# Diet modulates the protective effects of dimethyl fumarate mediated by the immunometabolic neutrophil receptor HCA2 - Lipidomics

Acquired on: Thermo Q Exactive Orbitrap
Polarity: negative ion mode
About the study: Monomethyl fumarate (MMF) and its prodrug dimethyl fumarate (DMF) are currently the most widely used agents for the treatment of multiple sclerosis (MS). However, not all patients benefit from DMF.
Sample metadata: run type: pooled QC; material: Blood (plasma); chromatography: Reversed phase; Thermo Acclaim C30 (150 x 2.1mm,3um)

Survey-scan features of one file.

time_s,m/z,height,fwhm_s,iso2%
1003,1195.779,5.7e4,16,-
1003,1004.618,5.2e4,13,-
1003,714.459,4.8e4,91,-
1003,1072.606,4.5e4,13,-
1006,1742.369,8.2e5,11,56
1006,1335.603,8.1e5,20,24
1006,1810.356,7.6e5,11,62
1006,1878.342,7.4e5,11,62
1006,1403.591,6.4e5,20,30
1006,1946.327,6.2e5,11,58
1006,917.651,4.8e5,16,35
1006,941.698,4.8e5,16,17
1006,2014.316,4.6e5,11,73
1006,985.639,4.4e5,16,41
1006,1471.579,4.2e5,20,26
1006,1053.626,3.9e5,18,44
1006,2082.300,3.8e5,13,84
1006,1009.683,3.7e5,13,19
1006,1121.613,3.5e5,18,39
1006,1145.658,3.3e5,16,19
1006,850.667,3.2e5,20,24
1006,1213.646,3.2e5,18,19
1006,874.713,3.1e5,11,-
1006,1077.671,3.0e5,18,23
1006,1189.601,2.9e5,18,54
1006,745.613,2.8e5,11,-
1006,2150.287,2.7e5,13,66
1006,1012.656,2.7e5,14,-
1006,1281.632,2.6e5,18,31
1006,876.681,2.6e5,18,-
1006,944.670,2.5e5,16,-
1006,1080.642,2.2e5,18,-
1006,1325.574,2.1e5,20,43
1006,2218.278,1.9e5,13,80
1006,830.595,1.9e5,85,-
1006,1216.618,1.9e5,16,-
1006,2286.266,1.7e5,13,84
1006,1393.563,1.5e5,20,47
1006,2005.288,1.4e5,11,-
1006,2354.247,1.3e5,8,-
1006,708.651,1.3e5,18,-
1006,1284.602,1.3e5,18,-
1006,1870.319,1.2e5,11,-
1006,1057.636,1.2e5,13,-
1006,1193.611,1.1e5,16,-
1006,2074.268,1.1e5,12,-
1006,903.721,1.1e5,16,-
1006,2072.275,1.0e5,12,-
1006,1010.828,1.0e5,18,-
1006,2140.258,9.6e4,13,106
1006,650.609,9.2e4,10,-
1006,989.649,9.0e4,10,-
1006,1621.571,8.9e4,24,-
1006,2096.312,8.8e4,18,-
1006,1261.596,8.3e4,13,-
1006,2028.328,7.8e4,16,-
1006,1937.303,7.7e4,12,-
1006,1488.566,7.6e4,20,-
1006,1407.578,7.2e4,19,-
1006,2076.283,7.1e4,16,-
1006,1800.329,6.9e4,11,-
1006,2032.310,6.5e4,13,-
1006,1329.583,6.3e4,12,-
1006,2209.253,6.0e4,11,-
1006,1533.541,5.5e4,12,-
1006,1039.692,5.3e4,10,-
1006,1397.570,5.2e4,11,-
1006,964.704,4.9e4,11,-
1006,828.577,4.7e4,31,-
1009,1539.567,3.0e5,22,24
1009,888.671,2.6e5,22,20
1009,1417.608,2.2e5,20,-
1009,1257.588,1.9e5,22,67
1009,1485.595,1.6e5,22,-
1009,1553.583,1.2e5,20,-
1009,1189.767,1.2e5,26,-
1009,1461.550,1.1e5,20,57
1009,1420.583,1.0e5,18,-
1009,1529.535,8.5e4,24,-
1009,1277.571,8.1e4,18,-
1009,867.660,7.0e4,10,-
1009,1556.554,6.3e4,19,-
1009,1339.588,6.2e4,18,-
1009,1689.557,5.9e4,22,-
1009,1531.537,5.9e4,24,-
1009,1465.557,4.8e4,18,-
1009,956.660,4.4e4,28,-
1009,509.496,4.2e4,105,-
1009,1599.533,4.0e4,21,-
1011,682.636,2.9e5,11,-
1011,1607.555,1.5e5,24,-
1011,728.642,1.4e5,9,-
1011,771.641,1.2e5,8,-
1011,1597.521,6.9e4,24,-
1011,1665.512,5.8e4,19,-
1011,842.630,4.6e4,12,-
1011,664.626,4.0e4,18,-
1013,992.666,6.6e5,10,17
1013,784.624,5.7e5,12,-
1013,900.717,3.6e5,10,21
1013,1104.868,3.3e5,8,22
1013,870.705,3.0e5,10,-
1013,1060.652,2.1e5,10,-
1013,1671.382,2.0e5,6,-
1013,1807.355,1.8e5,6,-
1013,938.630,1.7e5,8,68
1013,1739.367,1.7e5,6,-
1013,1876.341,1.5e5,6,-
1013,974.588,1.5e5,8,-
1013,972.590,1.3e5,10,-
1013,1943.326,1.3e5,10,64
1013,914.648,1.2e5,12,36
1013,970.670,1.0e5,8,-
1013,2011.316,9.9e4,6,-
1013,2148.288,7.8e4,8,-
1013,857.779,6.5e4,8,-
1013,1365.976,6.1e4,28,-
1013,1264.615,5.5e4,8,-
1013,982.636,5.3e4,14,-
1013,1757.543,4.1e4,10,-
1016,852.613,1.1e5,10,-
1016,1128.640,1.0e5,10,-
1016,888.716,9.2e4,10,-
1016,1196.629,7.4e4,10,-
1016,933.715,6.1e4,8,-
1016,920.601,5.3e4,8,-
1016,988.590,4.4e4,8,-
1018,646.616,6.1e5,10,-
1018,498.785,1.2e5,21,-
1018,512.801,1.2e5,19,-
1018,1171.783,1.1e5,19,23
1018,352.854,6.9e4,10,-
1018,676.398,6.5e4,17,-
1018,878.672,5.4e4,12,-
1018,500.786,5.0e4,15,-
1018,514.801,4.8e4,13,-
1018,760.610,4.6e4,8,-
1018,808.522,3.8e4,8,-
1018,526.817,3.8e4,11,-
1019,938.691,4.3e5,17,22
1019,684.611,4.0e5,9,-
1019,711.629,3.3e5,9,-
1019,709.612,2.4e5,10,-
1019,682.594,2.4e5,12,-
1019,686.607,1.4e5,8,-
1019,1006.679,9.4e4,17,-
1019,1074.667,6.5e4,17,-
1019,762.625,5.6e4,9,-
1019,1058.757,3.9e4,13,-
1021,976.740,8.8e4,11,-
1021,1142.655,3.9e4,19,-
1023,1066.751,5.3e4,9,-
1023,754.580,3.9e4,7,-
1025,780.596,1.7e5,9,32
1025,998.763,1.1e5,11,-
1025,1147.784,9.7e4,13,-
1025,692.660,6.3e4,9,-
1025,738.666,5.4e4,15,-
1028,622.618,8.0e5,9,11
1028,685.614,3.9e5,11,-
1028,658.595,3.9e5,9,32
1028,1002.756,6.0e4,14,-
1028,834.644,5.4e4,16,-
1028,736.612,5.4e4,9,-
1028,786.521,5.1e4,9,-
1028,784.523,4.9e4,9,-
1028,878.631,4.1e4,13,-
1030,706.640,2.2e5,11,-
1030,810.643,1.6e5,13,-
1030,660.634,1.3e5,11,-
1030,696.611,8.4e4,11,-
1030,723.630,6.2e4,11,-
1030,844.647,5.6e4,20,-
1030,882.709,3.6e4,11,-
1032,772.626,3.9e4,13,-
1034,1050.666,6.9e4,18,-
1034,952.743,5.6e4,11,-
1036,871.711,1.0e5,9,-
1036,1186.640,4.3e4,14,-
1036,744.610,3.9e4,8,-
1037,914.690,5.9e5,15,17
1037,858.711,1.4e5,9,-
1037,830.546,1.3e5,12,32
1037,982.678,1.1e5,17,-
1037,555.480,1.1e5,9,-
1037,826.627,1.0e5,11,-
1037,1052.733,1.0e5,12,28
1037,756.675,8.0e4,10,-
1037,756.594,7.0e4,9,-
1037,863.717,6.1e4,14,-
1037,1118.654,5.7e4,18,-
1037,974.764,5.3e4,7,-
1037,1165.772,5.2e4,22,-
1037,1188.705,4.5e4,9,-
1037,978.759,4.3e4,17,-
1037,1254.624,4.3e4,14,-
1037,1256.691,3.8e4,9,-
1037,746.566,3.8e4,11,-
1040,729.639,7.0e5,12,11
1040,984.746,5.6e5,11,22
